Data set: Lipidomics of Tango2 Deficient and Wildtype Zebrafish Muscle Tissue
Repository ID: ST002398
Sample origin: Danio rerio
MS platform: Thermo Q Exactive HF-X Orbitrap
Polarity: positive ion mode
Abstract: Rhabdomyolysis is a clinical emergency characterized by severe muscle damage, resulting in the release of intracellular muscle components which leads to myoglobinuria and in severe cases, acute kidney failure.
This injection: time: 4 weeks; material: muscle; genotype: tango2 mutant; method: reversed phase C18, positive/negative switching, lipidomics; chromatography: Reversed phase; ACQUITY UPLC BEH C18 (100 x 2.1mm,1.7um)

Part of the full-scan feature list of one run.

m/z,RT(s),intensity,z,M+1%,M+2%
307.1893,86,6.7e5,-,-,-
557.2943,86,6.6e5,-,-,-
425.2516,86,6.3e5,-,-,-
423.2361,86,5.9e5,-,-,-
460.2336,88,2.7e6,-,-,-
585.3393,88,2.1e6,1,41,-
446.2540,88,2.0e6,1,38,-
432.2376,88,1.8e6,-,-,-
445.2340,88,1.4e6,-,-,-
237.1851,88,9.7e5,-,-,-
541.2987,88,7.4e5,-,-,-
210.1854,88,6.7e5,-,-,-
349.2361,88,6.5e5,-,-,-
467.2624,88,6.4e5,-,-,-
407.2784,88,6.3e5,-,-,-
305.2476,88,6.1e5,-,-,-
277.1796,88,5.7e5,-,-,-
393.2254,88,5.4e5,-,-,-
573.2891,88,5.2e5,-,-,-
615.3372,88,4.9e5,-,-,-
379.2105,88,4.7e5,-,-,-
395.2416,88,4.7e5,-,-,-
255.1592,89,2.4e6,-,-,-
393.1890,89,1.5e6,-,-,-
420.2382,89,1.1e6,-,-,-
254.2117,89,7.7e5,-,-,-
291.2319,89,5.8e5,-,-,-
436.3173,89,5.4e5,-,-,-
421.2575,89,5.0e5,-,-,-
307.2264,89,4.9e5,-,-,-
289.2162,89,4.9e5,-,-,-
226.2167,89,4.6e5,-,-,-
321.2421,90,8.4e5,-,-,-
237.1122,90,8.3e5,-,-,-
265.2164,90,7.7e5,-,-,-
802.4978,90,7.0e5,-,-,-
391.2463,90,6.9e5,-,-,-
277.2164,90,6.8e5,-,-,-
465.2833,90,6.2e5,-,-,-
263.0818,90,6.1e5,-,-,-
